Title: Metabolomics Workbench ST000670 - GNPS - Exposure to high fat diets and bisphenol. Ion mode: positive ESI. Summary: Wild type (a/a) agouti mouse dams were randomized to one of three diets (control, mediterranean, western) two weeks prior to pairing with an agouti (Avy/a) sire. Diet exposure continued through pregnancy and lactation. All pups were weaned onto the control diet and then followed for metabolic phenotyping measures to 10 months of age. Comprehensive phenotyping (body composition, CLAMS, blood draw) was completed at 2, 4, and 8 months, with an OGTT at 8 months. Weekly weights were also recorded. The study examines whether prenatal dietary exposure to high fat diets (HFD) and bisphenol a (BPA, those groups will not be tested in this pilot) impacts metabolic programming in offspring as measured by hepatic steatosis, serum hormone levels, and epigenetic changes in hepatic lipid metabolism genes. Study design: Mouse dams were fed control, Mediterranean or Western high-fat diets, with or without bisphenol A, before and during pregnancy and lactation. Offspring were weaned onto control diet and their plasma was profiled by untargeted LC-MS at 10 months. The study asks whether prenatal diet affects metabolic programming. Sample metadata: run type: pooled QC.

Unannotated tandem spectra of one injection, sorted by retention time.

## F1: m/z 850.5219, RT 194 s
mz_array = [327.2214,341.2347,345.2301,359.2450,383.2488,443.2679,607.4937,667.4585,667.5143,673.5339,791.4452,850.5189]
intensity_array = [10,8,11,6,7,19,8,9,100,5,13,66]

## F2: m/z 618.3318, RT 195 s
mz_array = [602.3549,618.3289]
intensity_array = [62,100]

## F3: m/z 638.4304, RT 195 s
mz_array = [59.0629,602.3538,618.1794,618.3284,621.3079,638.4263]
intensity_array = [19,9,14,100,4,48]

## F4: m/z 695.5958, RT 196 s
mz_array = [350.3038,351.3079,580.5365,618.3271,638.4250,695.5980]
intensity_array = [5,100,4,7,12,24]

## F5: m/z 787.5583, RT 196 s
mz_array = [184.0727,327.2210,345.2303,351.3079,401.2557,443.2679,635.4911,653.5035,667.5172,695.3564,695.5961,727.4539,727.5361,787.5533]
intensity_array = [8,8,5,58,5,57,4,5,18,9,16,4,21,100]

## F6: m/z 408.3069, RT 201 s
mz_array = [149.0231,167.0329,221.1752,236.1601,250.1781,266.1737,279.1590,362.3078,391.2844,408.3088]
intensity_array = [100,11,6,6,17,4,8,4,26,9]

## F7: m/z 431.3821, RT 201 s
mz_array = [149.0229,167.0335,173.1311,191.1437,228.1956,236.1606,244.1904,245.1751,250.1788,266.1735,362.3044,391.2837,408.3071,431.3882]
intensity_array = [100,14,9,11,17,9,22,9,50,11,11,45,35,78]

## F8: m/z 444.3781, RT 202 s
mz_array = [59.0618,193.1554,228.1965,279.1607,315.1721,342.2470,391.2807,408.3136,431.1687,431.1828,431.2491,431.3181,431.3807,444.3794]
intensity_array = [100,7,13,8,4,4,9,8,6,6,23,7,40,61]

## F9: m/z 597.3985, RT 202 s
mz_array = [219.1745,515.3105,574.3826,597.4025]
intensity_array = [50,55,100,20]

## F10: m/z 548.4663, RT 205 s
mz_array = [119.0852,133.0667,149.0221,150.0254,151.0280,251.2010,279.2322,393.2883,393.3154,397.1991,531.2734,531.4136,531.4440,548.4611]
intensity_array = [79,12,41,48,26,41,54,53,12,31,100,15,56,31]

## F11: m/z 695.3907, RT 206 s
mz_array = [59.0627,581.2781,637.3396,682.3618]
intensity_array = [29,9,44,100]

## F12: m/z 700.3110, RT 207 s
mz_array = [659.2872,677.2961,695.3592]
intensity_array = [100,13,28]

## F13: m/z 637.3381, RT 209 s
mz_array = [184.0726,353.1871,552.4020,560.4059,578.4153,581.2780]
intensity_array = [14,5,5,8,100,6]

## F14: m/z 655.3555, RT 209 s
mz_array = [637.3160,638.3120]
intensity_array = [15,100]

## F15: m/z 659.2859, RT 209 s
mz_array = [638.3059,655.3328,659.2894]
intensity_array = [100,13,62]

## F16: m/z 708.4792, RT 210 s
mz_array = [184.0723,425.3246,638.3058,638.3467,659.2921,677.2977,708.4798]
intensity_array = [24,5,20,5,100,8,91]

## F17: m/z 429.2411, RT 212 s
mz_array = [301.1423,413.2657,425.3252,429.2435]
intensity_array = [8,100,69,37]

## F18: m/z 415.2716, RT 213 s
mz_array = [149.0230,167.0326,391.2836,415.2695]
intensity_array = [100,6,16,17]

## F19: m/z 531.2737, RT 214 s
mz_array = [119.0850,133.0638,235.1468,243.0992,263.1275,307.1152,363.1695,397.1984,411.1796,475.2955,492.4058,531.2716]
intensity_array = [68,20,4,3,5,7,5,12,7,6,7,100]

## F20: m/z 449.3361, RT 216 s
mz_array = [59.0620,149.0227,150.0245,151.0270,281.1678,393.2937,449.3376]
intensity_array = [100,7,8,5,4,13,54]

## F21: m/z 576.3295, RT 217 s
mz_array = [119.0846,133.0638,263.1273,397.2000,411.1777,449.3366,531.2734,541.4606,559.4691,576.3311]
intensity_array = [37,12,5,15,5,19,100,4,8,69]

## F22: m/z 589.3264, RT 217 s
mz_array = [59.0615,119.0834,307.1164,397.2006,411.1845,449.3511,531.2723,532.6077,541.4705,559.4641,576.3286,576.4154,576.4988,589.3262]
intensity_array = [45,5,6,22,7,6,82,6,6,19,46,5,9,100]

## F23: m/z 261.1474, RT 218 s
mz_array = [98.9747,99.9821,116.9855,134.9966,158.0112,159.0154,159.0358,176.0270,177.0270,177.0458,178.0544,195.0532,196.0220,196.0542]
intensity_array = [100,22,75,54,52,46,21,40,36,25,39,30,33,34]

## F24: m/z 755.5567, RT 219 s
mz_array = [126.0211,177.0909,337.2535,355.2638,365.1355,413.2679,462.2667,480.2772,498.2880,702.5162,738.5330,755.5607]
intensity_array = [5,5,7,7,5,10,29,100,54,56,32,45]

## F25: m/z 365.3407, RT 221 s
mz_array = [109.1001,298.3105,332.2899,343.1647,343.3674]
intensity_array = [6,100,11,8,8]

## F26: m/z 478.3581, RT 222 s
mz_array = [88.1126,423.3436]
intensity_array = [100,35]

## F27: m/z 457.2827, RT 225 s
mz_array = [149.0228,167.0345,279.1619,289.0963,341.2331,345.1621,359.2468,381.3015,391.2846,397.2880,401.2226,415.3021,436.3427,457.2839]
intensity_array = [50,7,10,7,20,13,15,10,89,14,29,7,100,69]

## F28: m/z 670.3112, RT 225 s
mz_array = [341.2371,359.2457,391.2849,401.2244,436.3439,457.2848,457.3485,541.1535,597.2172,653.2805,653.3652,670.3114]
intensity_array = [5,6,5,8,6,9,9,8,24,100,19,19]

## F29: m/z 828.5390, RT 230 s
mz_array = [184.0724,788.5395,810.5233,828.5352]
intensity_array = [15,70,3,100]

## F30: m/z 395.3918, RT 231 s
mz_array = [59.0621,60.0639,60.0829,196.1306,221.1844,301.2891,319.2984,336.3254,350.3390,378.3260]
intensity_array = [58,6,7,5,4,21,65,100,6,4]

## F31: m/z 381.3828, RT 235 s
mz_array = [319.2994,336.3252,341.0907,358.3079,381.3837]
intensity_array = [5,14,4,59,100]

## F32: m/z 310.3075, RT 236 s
mz_array = [101.0606,142.1224,149.0233,195.0180,195.0529,209.1584,219.0586,237.0652,237.1035,261.1105,279.0953,293.1908,293.2119,310.3094]
intensity_array = [5,2,10,7,3,2,14,8,4,4,20,2,2,100]

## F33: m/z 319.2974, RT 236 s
mz_array = [195.0215,219.0579,279.0904,293.1795,310.3095,319.2985]
intensity_array = [6,11,18,7,100,20]

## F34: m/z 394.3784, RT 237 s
mz_array = [59.0623,149.0226,150.0261,151.0283,152.0280,167.0339,169.0358,195.1197,279.1571,280.1739,358.3078,377.3247,391.2841,394.3769]
intensity_array = [98,100,79,52,6,21,17,21,10,7,15,8,36,38]

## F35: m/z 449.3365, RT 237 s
mz_array = [59.0623,301.1371,413.2657,429.2373,449.3374]
intensity_array = [100,4,81,25,42]

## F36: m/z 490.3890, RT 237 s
mz_array = [83.0874,100.1132,413.2666,429.2437,431.3200,449.2982,449.3375,449.3715,449.4140,490.3916]
intensity_array = [10,40,100,12,6,8,64,16,18,41]

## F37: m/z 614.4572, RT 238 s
mz_array = [133.0635,177.0896,391.2860,413.2669,415.2370,429.2487,449.3335,449.3721,455.4165,490.3811,490.4062,555.1651,612.2129,614.4592]
intensity_array = [6,42,2,27,7,2,19,5,3,23,2,11,5,100]

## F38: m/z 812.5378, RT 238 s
mz_array = [184.0724,223.0636,285.0105,299.0623,355.0703,359.0279,371.1020,373.0792,429.0941,445.1188,614.1911,614.4669,628.1949,812.5435]
intensity_array = [17,5,5,6,18,5,18,4,3,5,2,5,9,100]

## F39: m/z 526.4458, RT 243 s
mz_array = [88.1126,327.2010,430.3927,436.1745,478.3851,509.4004,526.4426]
intensity_array = [23,7,23,5,100,6,44]

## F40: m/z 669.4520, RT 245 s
mz_array = [219.1738,324.3270,596.3691]
intensity_array = [100,19,26]

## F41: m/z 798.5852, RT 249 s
mz_array = [149.0226,167.0335,279.1591,391.2842]
intensity_array = [19,7,9,100]

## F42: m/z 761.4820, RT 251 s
mz_array = [179.1066,184.0724,219.1735,744.4567,761.4817]
intensity_array = [4,5,81,9,100]

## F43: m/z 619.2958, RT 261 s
mz_array = [184.0728,562.4276,580.4333,589.2851,619.2949]
intensity_array = [10,9,100,8,47]

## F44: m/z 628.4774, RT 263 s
mz_array = [177.0905,184.0734,334.2406,569.3568,588.4387,588.4651,606.4491,611.4267]
intensity_array = [15,7,6,14,7,4,100,7]

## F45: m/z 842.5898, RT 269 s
mz_array = [184.0726,800.5798,818.5880,824.5791,842.5883]
intensity_array = [15,3,28,18,100]

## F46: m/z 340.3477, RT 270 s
mz_array = [303.3039,305.3123,321.3146,323.3208,338.3418,340.3485]
intensity_array = [14,4,19,7,100,61]

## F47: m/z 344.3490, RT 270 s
mz_array = [270.2749,303.3026,305.3115,321.3153,323.3229,327.0766,338.3409,340.2275,340.3493,344.3502]
intensity_array = [1,2,3,3,4,9,15,1,21,100]

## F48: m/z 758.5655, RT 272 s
mz_array = [184.0726,360.3235,697.6539,758.5688]
intensity_array = [17,100,6,64]

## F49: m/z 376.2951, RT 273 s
mz_array = [296.3289,303.3050,321.3141,338.3414,376.2993]
intensity_array = [6,20,26,100,8]

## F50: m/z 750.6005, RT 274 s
mz_array = [344.3497,413.2657,681.6835,750.6023]
intensity_array = [38,100,8,16]

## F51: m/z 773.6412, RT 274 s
mz_array = [184.0719,394.2982,413.2651,436.3091,454.3198,750.5980,773.6419]
intensity_array = [7,9,60,100,5,12,70]

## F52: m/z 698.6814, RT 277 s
mz_array = [360.3241,361.3278]
intensity_array = [100,99]

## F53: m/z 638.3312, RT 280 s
mz_array = [509.1851,565.2467,621.3107,638.3365]
intensity_array = [12,9,100,18]

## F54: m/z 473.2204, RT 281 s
mz_array = [147.0202,147.1168,165.0308,229.0022,305.0336,361.0967,417.1596,473.2221]
intensity_array = [10,4,7,5,5,10,100,40]

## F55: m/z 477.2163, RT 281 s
mz_array = [215.1421,223.0510,271.2052,279.1140,305.0337,335.1771,361.0963,417.1593]
intensity_array = [8,14,15,24,14,47,35,100]

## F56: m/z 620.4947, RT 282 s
mz_array = [215.1420,223.0508,271.2049,279.1138,335.1768,397.0594,433.1540,453.1220,509.1847,565.2468,605.3141,620.4882]
intensity_array = [5,18,13,18,18,6,7,29,100,62,7,9]

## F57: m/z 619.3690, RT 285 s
mz_array = [223.0522,224.0563,272.2099,279.1129,397.0628,398.0640,453.1218,454.1278,509.1848,510.1885,565.2454,566.2521,566.4539,570.2479]
intensity_array = [17,14,5,8,8,8,12,21,44,62,45,100,97,6]

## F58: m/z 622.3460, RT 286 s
mz_array = [223.0523,224.0556,271.2062,272.2095,279.1151,280.1187,335.1779,336.1822,453.1235,454.1271,509.1864,510.1895,565.2482,566.2526]
intensity_array = [16,8,8,11,14,12,12,15,14,26,38,100,12,76]

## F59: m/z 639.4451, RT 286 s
mz_array = [279.1150,335.1779,336.1814,453.1229,454.1263,509.1843,510.1875,565.2483,566.2495,621.3116,622.3122,623.3652,623.9391,624.1349]
intensity_array = [11,13,16,13,17,30,49,17,63,13,100,13,12,10]

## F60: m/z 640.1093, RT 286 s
mz_array = [454.1270,455.1295,509.1861,510.1895,511.1927,566.2514,567.2549,622.3148,623.3163]
intensity_array = [7,4,5,21,21,9,21,24,100]
